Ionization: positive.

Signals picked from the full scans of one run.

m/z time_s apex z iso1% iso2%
487.366 1062 2.3e1 - - -
694.494 1062 2.2e1 - - -
740.696 1062 2.0e1 - - -
565.553 1062 4.8e1 - - -
575.527 1062 4.6e1 - - -
631.597 1062 4.1e1 - - -
599.517 1062 3.3e1 - - -
704.704 1062 3.1e1 - - -
313.239 1062 3.0e1 - - -
509.484 1062 2.7e1 - - -
598.516 1062 2.5e1 - - -
484.495 1062 2.4e1 - - -
764.537 1062 2.3e1 - - -
607.597 1063 4.6e1 - - -
627.567 1063 3.8e1 - - -
716.693 1063 3.7e1 - - -
684.630 1063 3.4e1 - - -
584.608 1063 3.1e1 - - -
429.324 1063 2.6e1 - - -
102.089 1063 2.0e1 - - -
579.564 1063 4.4e1 - - -
520.489 1063 3.4e1 - - -
357.266 1063 3.2e1 - - -
750.522 1063 2.2e1 - - -
530.478 1063 1.9e1 - - -
719.727 1063 1.5e1 - - -
135.002 1063 1.4e1 - - -
535.496 1064 4.0e1 - - -
619.605 1064 4.0e1 - - -
511.486 1064 2.5e1 - - -
556.587 1064 2.3e1 - - -
754.720 1064 2.2e1 - - -
569.463 1064 2.1e1 - - -
443.332 1064 1.7e1 - - -
261.132 1064 1.4e1 - - -
574.531 1064 5.3e1 - - -
537.512 1064 4.5e1 - - -
706.711 1064 3.8e1 - - -
371.278 1064 2.8e1 - - -
528.452 1064 2.8e1 - - -
625.654 1064 2.5e1 - - -
513.510 1064 1.9e1 - - -
391.287 1064 1.5e1 - - -
408.356 1064 1.4e1 - - -
242.930 1064 1.4e1 - - -
553.551 1065 5.1e1 - - -
589.549 1065 4.4e1 - - -
561.510 1065 4.1e1 - - -
583.600 1065 3.4e1 - - -
498.506 1065 3.1e1 - - -
687.645 1065 2.9e1 - - -
531.462 1065 2.4e1 - - -
734.767 1065 1.9e1 - - -
688.665 1065 5.0e1 - - -
619.592 1065 5.0e1 - - -
534.494 1065 4.8e1 - - -
645.610 1065 4.4e1 - - -
573.496 1065 3.8e1 - - -
545.475 1065 3.4e1 - - -
651.537 1065 2.8e1 - - -
505.454 1065 2.6e1 - - -
528.552 1065 1.9e1 - - -
577.543 1066 5.3e1 - - -
700.670 1066 4.6e1 - - -
526.535 1066 4.2e1 - - -
532.474 1066 3.5e1 - - -
217.103 1066 3.2e1 - - -
385.295 1066 3.0e1 - - -
665.683 1066 2.9e1 - - -
518.466 1066 2.5e1 - - -
600.537 1066 4.3e1 - - -
525.522 1066 3.9e1 - - -
520.476 1066 3.3e1 - - -
499.391 1066 1.8e1 - - -
341.279 1067 2.0e1 - - -
644.611 1067 4.8e1 - - -
103.509 1069 4.5e1 - - -
313.904 1070 4.1e1 - - -
178.994 1070 3.6e1 - - -
359.810 1070 2.4e1 - - -
592.652 1071 2.9e1 - - -
131.972 1072 1.6e1 - - -
139.471 1072 1.4e1 - - -
171.995 1072 4.4e1 - - -
341.813 1072 4.3e1 - - -
127.970 1072 2.2e1 - - -
541.692 1072 9.1e0 - - -
313.812 1073 4.3e1 - - -
211.899 1073 2.1e1 - - -
353.836 1073 4.4e1 - - -
133.929 1074 4.9e1 - - -
108.962 1074 1.4e1 - - -
433.758 1074 1.2e1 - - -
248.854 1074 1.2e1 - - -
229.861 1074 1.2e1 - - -
313.899 1074 1.1e1 - - -
117.962 1075 2.0e1 - - -
521.718 1075 1.7e1 - - -
112.960 1075 5.3e1 - - -
199.985 1075 5.0e1 - - -
158.003 1075 1.7e1 - - -
320.873 1075 1.3e1 - - -
102.085 1076 9.1e0 - - -
239.887 1076 2.5e1 - - -
566.729 1076 1.6e1 - - -
127.455 1076 1.4e1 - - -
126.965 1077 3.9e1 - - -
163.991 1077 1.9e1 - - -
463.699 1077 7.1e0 - - -
145.936 1077 4.5e1 - - -
494.810 1077 4.0e1 - - -
512.821 1077 3.7e1 - - -
185.983 1077 3.0e1 - - -
263.869 1078 3.7e1 - - -
300.900 1078 2.7e1 - - -
117.936 1078 2.2e1 - - -
110.520 1078 4.0e1 - - -
126.959 1078 2.2e1 - - -
260.878 1079 3.4e1 - - -
318.802 1079 3.3e1 - - -
144.984 1079 2.6e1 - - -
449.803 1079 1.6e1 - - -
361.790 1079 1.5e1 - - -
148.471 1079 1.4e1 - - -
158.006 1079 1.3e1 - - -
208.423 1079 1.0e1 - - -
286.899 1079 8.1e0 - - -
238.375 1080 2.2e1 - - -
109.019 1080 1.9e1 - - -
100.507 1080 1.8e1 - - -
206.428 1080 1.6e1 - - -
156.966 1080 4.2e1 - - -
480.722 1080 3.5e1 - - -
406.793 1080 2.6e1 - - -
239.891 1080 1.2e1 - - -
714.556 1080 8.8e0 - - -
136.462 1081 1.5e1 - - -
111.525 1081 1.2e1 - - -
218.872 1081 9.6e0 - - -
137.986 1081 3.0e1 - - -
671.642 1081 1.2e1 - - -
365.794 1081 1.1e1 - - -
109.022 1081 1.1e1 - - -
406.800 1082 2.0e1 - - -
165.982 1082 1.3e1 - - -
187.958 1082 1.1e1 - - -
160.975 1082 1.1e1 - - -
151.951 1082 1.1e1 - - -
296.857 1082 9.6e0 - - -
112.015 1082 2.9e1 - - -
361.797 1082 2.3e1 - - -
146.974 1082 1.4e1 - - -
105.956 1082 8.1e0 - - -
443.728 1082 8.1e0 - - -
304.890 1083 4.4e1 - - -
217.860 1083 1.8e1 - - -
129.955 1083 1.6e1 - - -
289.892 1083 1.3e1 - - -
145.983 1083 8.8e0 - - -
714.585 1083 1.0e1 - - -
108.966 1083 9.1e0 - - -
597.639 1084 2.4e1 - - -
275.887 1084 4.9e1 - - -
260.877 1084 3.4e1 - - -
185.919 1084 1.5e1 - - -
264.879 1084 1.3e1 - - -
599.630 1084 9.1e0 - - -
299.908 1085 1.9e1 - - -
127.964 1085 1.0e1 - - -
626.661 1085 7.1e0 - - -
244.870 1085 3.0e1 - - -
230.889 1085 1.7e1 - - -
129.954 1086 9.1e0 - - -
100.012 1086 8.1e0 - - -
127.457 1086 1.3e1 - - -
451.785 1086 1.2e1 - - -
420.773 1086 1.0e1 - - -
295.883 1086 8.6e0 - - -
305.897 1087 2.6e1 - - -
213.896 1087 1.4e1 - - -
253.835 1087 8.1e0 - - -
100.935 1088 7.1e0 - - -
115.970 1088 4.6e1 - - -
149.958 1088 2.1e1 - - -
288.891 1088 1.5e1 - - -
131.934 1088 1.2e1 - - -
202.013 1088 8.1e0 - - -
108.959 1088 8.1e0 - - -
297.892 1088 7.1e0 - - -
304.893 1089 4.2e1 - - -
145.928 1089 3.0e1 - - -
102.093 1089 1.2e1 - - -
294.860 1089 1.0e1 - - -
509.723 1090 2.7e1 - - -
117.933 1090 2.0e1 - - -
244.875 1090 2.8e1 - - -
131.969 1090 1.6e1 - - -
143.961 1091 4.8e1 - - -
303.890 1091 3.4e1 - - -
276.898 1091 3.1e1 - - -
235.874 1091 1.6e1 - - -
160.982 1091 1.0e1 - - -
108.962 1092 1.4e1 - - -
131.931 1092 1.3e1 - - -
187.961 1092 7.1e0 - - -
169.978 1092 1.1e1 - - -
272.895 1092 8.1e0 - - -
100.509 1093 2.0e1 - - -
241.888 1094 2.9e1 - - -
244.870 1094 2.3e1 - - -
263.869 1094 4.8e1 - - -
453.786 1094 2.9e1 - - -
117.940 1094 2.7e1 - - -
156.001 1094 1.4e1 - - -
110.519 1095 1.3e1 - - -
112.960 1095 3.0e1 - - -
126.970 1095 1.6e1 - - -
183.987 1095 1.1e1 - - -
137.974 1096 1.3e1 - - -
218.875 1096 1.1e1 - - -
303.884 1096 2.3e1 - - -
259.886 1097 2.3e1 - - -
235.868 1097 1.4e1 - - -
112.017 1097 8.2e0 - - -
276.894 1097 2.3e1 - - -
102.092 1097 1.6e1 - - -
318.793 1098 1.9e1 - - -
156.966 1098 1.2e1 - - -
230.887 1098 1.0e1 - - -
149.956 1098 1.3e1 - - -
256.890 1098 1.2e1 - - -
218.866 1099 1.6e1 - - -
111.022 1099 2.2e1 - - -
135.949 1099 1.7e1 - - -
275.892 1100 1.2e1 - - -
100.512 1101 1.9e1 - - -
410.798 1101 8.2e0 - - -
135.943 1101 1.8e1 - - -
512.815 1101 1.0e1 - - -
288.894 1101 8.1e0 - - -
115.970 1102 2.7e1 - - -
112.956 1102 2.1e1 - - -
126.964 1102 1.4e1 - - -
244.868 1103 1.5e1 - - -
100.934 1104 1.6e1 - - -
262.857 1104 1.3e1 - - -
111.972 1104 2.8e1 - - -
186.960 1105 5.0e1 - - -
143.962 1105 4.7e1 - - -
260.877 1105 9.1e0 - - -
117.936 1106 2.9e1 - - -
241.886 1106 2.3e1 - - -
131.933 1106 9.1e0 - - -
114.967 1107 3.6e1 - - -
453.779 1107 1.6e1 - - -
149.952 1107 1.1e1 - - -
102.097 1107 1.2e1 - - -
126.968 1107 7.4e0 - - -
287.887 1108 1.9e1 - - -
107.959 1108 1.5e1 - - -
248.869 1108 9.1e0 - - -
101.968 1108 8.1e0 - - -
125.968 1108 7.6e0 - - -
185.981 1108 1.1e1 - - -
141.893 1108 7.1e0 - - -
102.091 1110 1.4e1 - - -
160.978 1110 8.1e0 - - -
406.781 1110 8.1e0 - - -
235.873 1110 1.8e1 - - -
107.950 1110 1.6e1 - - -
182.989 1111 2.4e1 - - -
112.957 1111 1.5e1 - - -
163.937 1111 1.3e1 - - -
111.028 1112 8.1e0 - - -
145.927 1113 3.3e1 - - -
259.890 1113 9.1e0 - - -
471.790 1114 8.1e0 - - -
154.972 1114 1.7e1 - - -
163.943 1114 1.2e1 - - -
135.949 1115 3.5e1 - - -
201.009 1115 1.2e1 - - -
143.963 1116 3.6e1 - - -
107.948 1117 1.9e1 - - -
185.993 1117 1.1e1 - - -
115.977 1118 9.2e0 - - -
305.908 1119 7.1e0 - - -
100.933 1120 2.4e1 - - -
261.868 1120 7.1e0 - - -
156.965 1121 8.1e0 - - -
139.019 1121 8.1e0 - - -
111.970 1121 1.6e1 - - -
241.883 1121 1.1e1 - - -
147.950 1122 1.2e1 - - -
137.965 1122 9.1e0 - - -
186.958 1123 2.8e1 - - -
185.983 1125 1.2e1 - - -
235.876 1125 1.4e1 - - -
139.025 1125 7.1e0 - - -
256.867 1127 7.1e0 - - -
114.964 1127 2.0e1 - - -
155.004 1127 1.6e1 - - -
159.969 1128 2.5e1 - - -
241.887 1128 1.9e1 - - -
144.964 1128 9.3e0 - - -
142.962 1128 3.1e1 - - -
143.959 1129 3.9e1 - - -
107.951 1130 2.3e1 - - -
102.090 1130 2.0e1 - - -
235.870 1130 7.1e0 - - -
185.986 1131 9.1e0 - - -
363.794 1132 1.0e1 - - -
143.962 1132 4.1e1 - - -
139.964 1132 3.0e1 - - -
184.979 1132 1.2e1 - - -
262.848 1133 8.1e0 - - -
130.965 1133 3.2e1 - - -
186.961 1133 2.3e1 - - -
235.874 1133 9.1e0 - - -
186.956 1134 2.3e1 - - -
128.951 1135 4.2e1 - - -
100.935 1135 2.1e1 - - -
107.953 1137 2.4e1 - - -
201.003 1137 8.1e0 - - -
102.090 1138 1.5e1 - - -
130.970 1139 3.5e1 - - -
139.960 1139 1.9e1 - - -
154.971 1139 1.2e1 - - -
144.963 1139 1.3e1 - - -
363.784 1139 8.1e0 - - -
143.962 1140 3.8e1 - - -
195.910 1140 8.1e0 - - -
160.989 1140 8.1e0 - - -
163.943 1140 1.9e1 - - -
117.938 1142 4.9e1 - - -
186.959 1142 2.4e1 - - -
163.940 1142 1.8e1 - - -
130.969 1143 2.4e1 - - -
101.964 1144 1.0e1 - - -
263.873 1145 2.1e1 - - -
155.002 1145 1.8e1 - - -
159.966 1145 1.5e1 - - -
139.024 1146 8.1e0 - - -
262.860 1146 1.4e1 - - -
128.953 1147 2.8e1 - - -
135.949 1147 3.8e1 - - -
100.932 1148 1.8e1 - - -
235.864 1148 9.1e0 - - -
107.073 1148 7.1e0 - - -
303.878 1148 9.1e0 - - -
145.934 1149 4.9e1 - - -
107.951 1149 2.1e1 - - -
408.784 1149 1.3e1 - - -
146.939 1151 2.9e1 - - -
100.937 1151 1.1e1 - - -
145.931 1152 4.3e1 - - -
163.944 1152 2.4e1 - - -
241.883 1152 1.1e1 - - -
105.959 1152 7.1e0 - - -
128.955 1152 2.8e1 - - -
263.868 1153 1.4e1 - - -
142.968 1154 2.4e1 - - -
159.965 1154 1.4e1 - - -
112.952 1154 8.1e0 - - -
107.950 1154 2.3e1 - - -
101.967 1154 8.1e0 - - -
135.945 1155 5.0e1 - - -
195.917 1155 9.1e0 - - -
453.787 1155 8.1e0 - - -
139.965 1156 1.9e1 - - -
145.936 1157 4.8e1 - - -
159.971 1158 1.4e1 - - -
185.986 1159 1.2e1 - - -
116.952 1159 9.1e0 - - -
258.887 1161 2.1e1 - - -
246.866 1161 1.0e1 - - -
263.867 1162 1.9e1 - - -
112.954 1164 7.1e0 - - -
128.953 1164 2.5e1 - - -
163.941 1164 2.2e1 - - -
